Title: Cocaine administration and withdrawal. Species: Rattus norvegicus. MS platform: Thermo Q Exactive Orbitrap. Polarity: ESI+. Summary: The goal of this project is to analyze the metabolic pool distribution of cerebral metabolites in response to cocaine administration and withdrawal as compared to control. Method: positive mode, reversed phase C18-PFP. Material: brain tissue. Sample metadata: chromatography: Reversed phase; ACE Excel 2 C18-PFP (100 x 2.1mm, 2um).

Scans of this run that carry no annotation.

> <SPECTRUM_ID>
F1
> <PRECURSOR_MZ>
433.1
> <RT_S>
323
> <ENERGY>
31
216.4   208
283.2   180
291.5   288
301.3   149
351.4   147
357.0   253
358.3   271
359.2   365
371.0   152
372.9   625
383.4   302
384.1   154
386.7   156
387.4   432
390.0   190
401.1   999
403.0   249
405.1   457
414.9   448
415.5   437
416.5   154
431.5   157

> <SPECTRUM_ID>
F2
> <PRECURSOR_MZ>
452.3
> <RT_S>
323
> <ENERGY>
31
145.0   87
146.0   42
217.6   54
289.0   120
290.0   200
361.8   55
434.0   999
435.0   70

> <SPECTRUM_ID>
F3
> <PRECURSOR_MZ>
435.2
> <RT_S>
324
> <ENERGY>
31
197.2   999
201.2   342
285.4   566
288.9   497
292.4   557
305.2   473
359.0   592
360.9   489
386.9   496
387.9   376
389.8   633
390.6   759
391.8   859
393.4   540
403.2   513
404.4   665
406.7   419
416.9   761
417.5   505
419.5   882
420.2   566
435.2   839

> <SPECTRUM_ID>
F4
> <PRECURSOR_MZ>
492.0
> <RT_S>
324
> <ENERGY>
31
199.3   89
254.1   151
298.0   111
346.4   82
349.1   108
357.1   86
381.3   78
427.0   215
431.1   80
432.7   211
433.4   92
446.8   105
458.3   106
459.1   816
460.2   208
461.3   142
465.0   199
472.9   537
474.2   999
481.9   192
482.8   120
483.5   166

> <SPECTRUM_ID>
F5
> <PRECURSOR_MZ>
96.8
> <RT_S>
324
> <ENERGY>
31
55.2   429
68.2   161
69.0   999
78.2   180
79.1   479

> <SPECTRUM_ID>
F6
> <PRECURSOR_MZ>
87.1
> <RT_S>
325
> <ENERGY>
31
55.1   999
57.2   82
69.1   608

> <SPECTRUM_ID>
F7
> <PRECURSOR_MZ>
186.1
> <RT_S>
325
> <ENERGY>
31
85.2   56
110.1   999
111.2   96
113.1   56
123.1   297
125.0   81
126.1   151
129.1   47
138.5   54
139.3   197
140.1   160
141.0   66
143.1   105
149.3   76
151.1   127
153.0   577
154.1   232
157.2   181
159.1   57
167.0   773
168.1   405
169.0   959

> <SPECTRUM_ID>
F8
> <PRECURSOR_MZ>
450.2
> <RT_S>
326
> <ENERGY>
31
144.9   188
216.6   142
289.1   325
360.9   85
433.0   999

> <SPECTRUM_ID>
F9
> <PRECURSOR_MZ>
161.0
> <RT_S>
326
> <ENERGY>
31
117.0   98
128.0   76
129.0   999
143.1   102

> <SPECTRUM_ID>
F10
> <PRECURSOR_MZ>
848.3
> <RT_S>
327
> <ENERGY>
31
549.5   999
551.5   124
575.5   817
577.5   476
603.5   197
831.5   207

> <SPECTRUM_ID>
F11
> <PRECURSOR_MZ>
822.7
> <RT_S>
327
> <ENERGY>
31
523.6   679
549.5   999
551.4   242
577.4   417
805.6   82

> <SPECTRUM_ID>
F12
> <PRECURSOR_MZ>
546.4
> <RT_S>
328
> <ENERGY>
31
527.4   76
529.2   999

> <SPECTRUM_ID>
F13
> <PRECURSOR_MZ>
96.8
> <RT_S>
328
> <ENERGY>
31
55.1   533
69.3   999
79.1   727

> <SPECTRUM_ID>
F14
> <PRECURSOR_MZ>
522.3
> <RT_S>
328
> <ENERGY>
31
216.7   113
288.9   467
360.9   135
433.1   78
505.0   999

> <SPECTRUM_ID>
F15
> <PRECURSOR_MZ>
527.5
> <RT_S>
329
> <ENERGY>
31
217.6   57
219.4   82
289.9   148
291.2   330
291.9   57
355.3   80
363.6   81
374.8   81
384.9   101
455.3   195
456.3   326
481.4   45
482.2   380
509.2   478
510.4   136
527.6   999

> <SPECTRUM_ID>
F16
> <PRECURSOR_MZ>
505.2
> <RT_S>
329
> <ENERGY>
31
167.2   153
215.1   208
216.1   173
223.1   241
251.4   269
281.4   309
291.1   308
362.2   219
375.4   178
409.2   302
413.5   147
417.3   511
428.2   204
441.9   213
445.3   475
446.1   198
453.4   336
461.3   299
473.2   500
475.5   167
487.4   999
490.3   221

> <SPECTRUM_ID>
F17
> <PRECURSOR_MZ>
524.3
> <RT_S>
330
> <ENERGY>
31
216.9   57
217.8   42
288.9   208
289.9   260
361.0   47
361.9   87
433.9   97
505.4   185
506.0   999
507.1   42

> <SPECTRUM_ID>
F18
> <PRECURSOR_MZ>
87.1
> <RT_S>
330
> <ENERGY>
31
55.1   999
57.2   98
69.2   549

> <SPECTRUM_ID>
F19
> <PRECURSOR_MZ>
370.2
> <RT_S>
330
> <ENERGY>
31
135.1   379
147.2   628
149.2   334
161.2   624
175.2   420
189.2   454
201.3   316
203.2   469
205.3   209
215.2   496
229.2   342
233.3   425
243.2   999
257.3   567
258.8   197
259.4   475
273.3   353
287.3   584
299.3   213
313.3   306
337.2   456
351.3   362

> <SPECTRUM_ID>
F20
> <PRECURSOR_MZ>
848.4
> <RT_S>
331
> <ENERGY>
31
549.5   999
551.5   108
575.5   821
577.5   461
603.5   237
831.6   152

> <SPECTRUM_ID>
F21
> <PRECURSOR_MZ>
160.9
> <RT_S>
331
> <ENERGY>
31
117.1   90
128.2   152
129.0   999
142.0   63
143.0   144

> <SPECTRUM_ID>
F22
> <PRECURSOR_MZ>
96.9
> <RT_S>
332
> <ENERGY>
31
67.4   281
69.3   999
70.1   114
79.3   113
80.1   321
90.0   103

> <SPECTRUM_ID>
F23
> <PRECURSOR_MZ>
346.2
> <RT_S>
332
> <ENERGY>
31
285.0   44
311.3   199
313.0   95
329.1   999

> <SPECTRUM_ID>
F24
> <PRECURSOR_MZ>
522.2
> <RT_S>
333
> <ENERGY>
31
177.0   50
184.1   54
216.7   85
288.3   58
288.9   415
361.0   77
432.9   108
489.3   41
503.5   60
504.9   999

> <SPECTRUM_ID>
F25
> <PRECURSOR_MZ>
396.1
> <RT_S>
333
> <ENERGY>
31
153.1   729
264.6   661
265.5   175
281.2   166
283.2   214
311.1   260
319.1   167
321.3   245
325.0   181
335.2   231
337.4   265
349.1   320
351.0   312
353.1   224
363.3   999
364.2   614
365.3   392
367.0   307
377.3   927
378.4   319
379.5   545
396.2   371

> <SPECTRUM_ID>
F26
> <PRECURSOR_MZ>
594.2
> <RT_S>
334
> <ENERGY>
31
216.7   166
288.1   63
289.1   719
360.9   267
432.4   65
433.1   215
504.3   67
505.1   145
576.4   190
577.2   999

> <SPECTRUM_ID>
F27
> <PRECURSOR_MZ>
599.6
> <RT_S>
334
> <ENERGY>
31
177.1   200
199.2   277
219.9   109
237.3   109
272.8   414
299.2   166
344.4   126
397.0   97
435.8   111
436.5   118
535.4   136
546.1   229
551.6   110
553.3   145
563.2   240
564.9   110
567.3   690
568.2   104
569.8   230
581.3   767
582.6   334
599.5   999

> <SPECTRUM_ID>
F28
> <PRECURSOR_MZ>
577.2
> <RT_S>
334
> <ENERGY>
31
265.2   800
267.0   165
313.1   190
323.6   126
425.2   190
474.3   225
502.5   158
515.2   275
517.1   392
520.2   334
521.1   135
531.1   124
538.9   187
544.5   260
546.4   256
557.7   252
558.4   419
559.2   234
560.2   254
567.3   126
575.5   999
577.4   355

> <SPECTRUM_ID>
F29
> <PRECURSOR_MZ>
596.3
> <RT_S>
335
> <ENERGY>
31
216.7   59
217.8   50
289.0   315
289.9   257
361.3   82
362.0   76
433.1   68
434.0   108
506.0   95
577.3   138
578.1   999
579.2   92

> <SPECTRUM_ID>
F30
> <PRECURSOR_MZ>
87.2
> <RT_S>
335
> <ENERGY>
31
55.1   999
57.2   125
69.1   531

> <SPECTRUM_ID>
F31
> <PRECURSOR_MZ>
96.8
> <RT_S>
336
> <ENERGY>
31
55.2   998
68.2   199
69.1   999
78.9   100
96.9   100

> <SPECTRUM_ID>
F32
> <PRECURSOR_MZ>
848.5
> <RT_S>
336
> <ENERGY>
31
549.5   999
551.5   100
575.4   802
577.5   441
603.5   205
831.5   190

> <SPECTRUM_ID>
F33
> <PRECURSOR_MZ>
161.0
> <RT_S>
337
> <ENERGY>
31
117.1   64
128.2   92
129.0   999
143.0   76

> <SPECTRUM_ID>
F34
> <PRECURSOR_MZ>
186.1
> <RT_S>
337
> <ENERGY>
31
108.9   51
110.1   999
111.2   91
123.1   170
125.1   69
126.1   123
139.2   129
140.2   106
141.2   100
143.1   108
149.2   66
151.0   94
153.0   606
154.1   147
155.1   119
157.1   158
167.1   820
168.2   321
169.1   859

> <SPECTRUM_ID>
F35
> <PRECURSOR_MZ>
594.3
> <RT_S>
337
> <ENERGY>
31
216.9   89
288.4   139
289.1   426
360.8   201
432.3   42
433.0   148
504.2   53
505.0   90
560.5   75
561.5   164
562.4   87
575.6   41
577.0   999

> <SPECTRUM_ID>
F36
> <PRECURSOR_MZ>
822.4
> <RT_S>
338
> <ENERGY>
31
523.4   643
549.5   999
551.5   235
577.6   383
805.6   83

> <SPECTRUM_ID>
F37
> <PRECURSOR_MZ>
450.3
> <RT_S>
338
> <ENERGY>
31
145.1   173
216.0   58
216.9   104
288.9   417
360.9   78
403.2   42
417.3   70
432.9   999

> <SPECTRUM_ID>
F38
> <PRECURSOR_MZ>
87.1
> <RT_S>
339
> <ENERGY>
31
55.1   999
57.1   96
69.1   534

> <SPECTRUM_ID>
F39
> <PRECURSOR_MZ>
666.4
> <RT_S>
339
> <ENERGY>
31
216.4   80
217.0   63
288.4   141
289.1   725
360.9   284
432.2   64
433.0   323
504.3   100
505.0   204
576.0   49
577.0   141
648.2   69
649.0   999

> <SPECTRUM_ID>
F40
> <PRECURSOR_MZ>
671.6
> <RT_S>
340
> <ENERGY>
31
288.5   76
289.8   174
291.2   67
361.0   106
362.9   151
366.9   95
433.3   103
434.2   211
435.3   545
436.1   136
436.8   79
507.0   78
580.0   207
582.0   191
589.4   142
597.8   113
599.5   726
639.1   237
640.5   162
652.7   999
653.5   313
671.7   400

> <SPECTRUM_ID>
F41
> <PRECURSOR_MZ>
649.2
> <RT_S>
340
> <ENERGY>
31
279.2   181
307.1   59
321.3   196
393.2   92
451.2   71
534.9   61
561.4   71
575.3   60
589.3   92
601.8   75
603.6   85
604.5   78
605.5   67
607.1   85
615.4   97
616.3   116
617.0   111
617.6   75
619.8   69
631.5   101
632.5   165
647.5   999

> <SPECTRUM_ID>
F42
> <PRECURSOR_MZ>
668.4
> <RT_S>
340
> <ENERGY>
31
216.1   43
216.9   43
288.2   41
289.0   417
290.0   262
360.9   164
361.9   143
432.3   69
433.1   146
434.0   160
504.3   41
504.9   67
505.8   202
577.2   44
578.1   119
649.4   223
650.1   999

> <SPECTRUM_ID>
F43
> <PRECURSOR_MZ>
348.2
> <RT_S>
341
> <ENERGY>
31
223.1   159
297.2   49
298.9   40
299.5   73
315.1   135
316.3   44
317.2   55
319.1   46
321.3   46
329.1   140
330.5   213
331.1   999
343.2   56

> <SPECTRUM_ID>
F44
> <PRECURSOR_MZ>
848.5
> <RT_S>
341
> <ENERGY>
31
549.5   999
551.5   78
575.5   761
577.5   459
603.5   191
831.5   181

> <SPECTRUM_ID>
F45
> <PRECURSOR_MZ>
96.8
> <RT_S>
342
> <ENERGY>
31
55.2   185
69.2   743
78.9   999

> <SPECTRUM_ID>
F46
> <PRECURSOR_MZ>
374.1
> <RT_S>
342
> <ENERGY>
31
227.1   139
273.2   74
278.4   72
282.5   92
297.1   63
313.0   170
323.2   63
327.3   100
331.1   65
338.6   70
339.4   184
341.2   341
342.3   169
343.1   147
345.2   124
347.1   136
355.1   309
356.1   243
357.2   999
358.1   67
361.1   114
374.4   138

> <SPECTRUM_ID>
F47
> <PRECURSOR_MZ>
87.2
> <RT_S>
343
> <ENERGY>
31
55.1   999
57.2   106
69.1   463

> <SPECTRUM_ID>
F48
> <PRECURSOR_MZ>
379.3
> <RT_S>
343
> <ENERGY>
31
144.9   225
145.8   44
216.1   107
216.7   106
288.9   201
346.5   86
347.4   80
361.0   999
362.0   202
370.7   46

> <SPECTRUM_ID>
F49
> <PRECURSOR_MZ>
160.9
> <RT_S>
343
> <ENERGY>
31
117.2   53
128.0   68
129.0   999
143.1   81

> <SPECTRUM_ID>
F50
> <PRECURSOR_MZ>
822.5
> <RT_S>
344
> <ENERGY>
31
523.5   677
549.4   999
551.4   267
577.5   374
805.5   95

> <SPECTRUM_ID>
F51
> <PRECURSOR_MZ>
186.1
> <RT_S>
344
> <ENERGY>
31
110.1   999
111.1   105
123.2   162
125.3   59
126.1   100
139.2   128
140.1   87
141.1   42
149.2   57
151.0   111
153.1   503
154.0   153
157.0   167
167.1   730
168.3   490
169.1   771

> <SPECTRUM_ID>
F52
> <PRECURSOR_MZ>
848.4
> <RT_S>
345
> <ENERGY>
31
549.5   999
551.5   76
575.5   765
577.5   490
603.5   223
831.7   144

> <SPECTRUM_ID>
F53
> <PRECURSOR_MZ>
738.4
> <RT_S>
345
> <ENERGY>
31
216.9   42
288.2   145
289.0   999
360.1   70
361.0   404
432.8   521
503.4   40
504.9   384
577.0   236
649.0   188
720.4   163
721.1   841

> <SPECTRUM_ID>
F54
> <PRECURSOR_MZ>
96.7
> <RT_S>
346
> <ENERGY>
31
55.0   271
68.1   346
69.2   345
79.1   999

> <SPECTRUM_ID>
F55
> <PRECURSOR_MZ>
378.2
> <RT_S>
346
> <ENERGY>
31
144.9   153
180.7   132
188.5   51
189.4   79
215.8   47
216.7   186
224.4   92
225.1   108
261.1   152
289.1   184
294.1   55
333.0   43
345.2   76
346.2   79
347.1   108
349.1   47
359.4   84
360.9   999

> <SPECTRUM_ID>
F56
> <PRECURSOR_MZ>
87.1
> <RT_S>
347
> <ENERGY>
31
55.1   999
57.1   97
69.1   547

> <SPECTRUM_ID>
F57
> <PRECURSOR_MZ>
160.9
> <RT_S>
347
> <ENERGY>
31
117.1   55
128.0   54
129.0   999
143.1   65

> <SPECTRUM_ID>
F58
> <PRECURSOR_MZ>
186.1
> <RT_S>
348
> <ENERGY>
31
83.1   48
110.1   999
111.1   106
123.2   182
125.1   82
126.1   143
127.2   45
129.2   53
139.2   160
140.2   96
141.2   66
143.2   45
149.2   71
151.1   79
153.0   495
154.1   243
155.1   62
157.1   112
167.1   876
168.3   346
169.1   762

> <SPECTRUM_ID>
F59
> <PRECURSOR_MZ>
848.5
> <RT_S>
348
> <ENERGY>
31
549.5   999
551.5   91
575.5   731
577.5   444
603.5   212
831.5   189

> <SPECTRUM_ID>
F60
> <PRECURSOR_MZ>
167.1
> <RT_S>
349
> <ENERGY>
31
135.0   999

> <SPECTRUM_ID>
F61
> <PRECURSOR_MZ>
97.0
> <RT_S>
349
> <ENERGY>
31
54.9   999
68.1   114
69.0   979
79.1   590

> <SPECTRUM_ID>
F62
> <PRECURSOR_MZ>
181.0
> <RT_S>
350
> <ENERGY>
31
133.1   592
134.1   999
135.1   223
149.0   53
162.1   57
163.1   119

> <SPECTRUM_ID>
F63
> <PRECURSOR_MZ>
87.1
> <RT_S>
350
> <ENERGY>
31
55.2   999
57.2   126
69.1   583
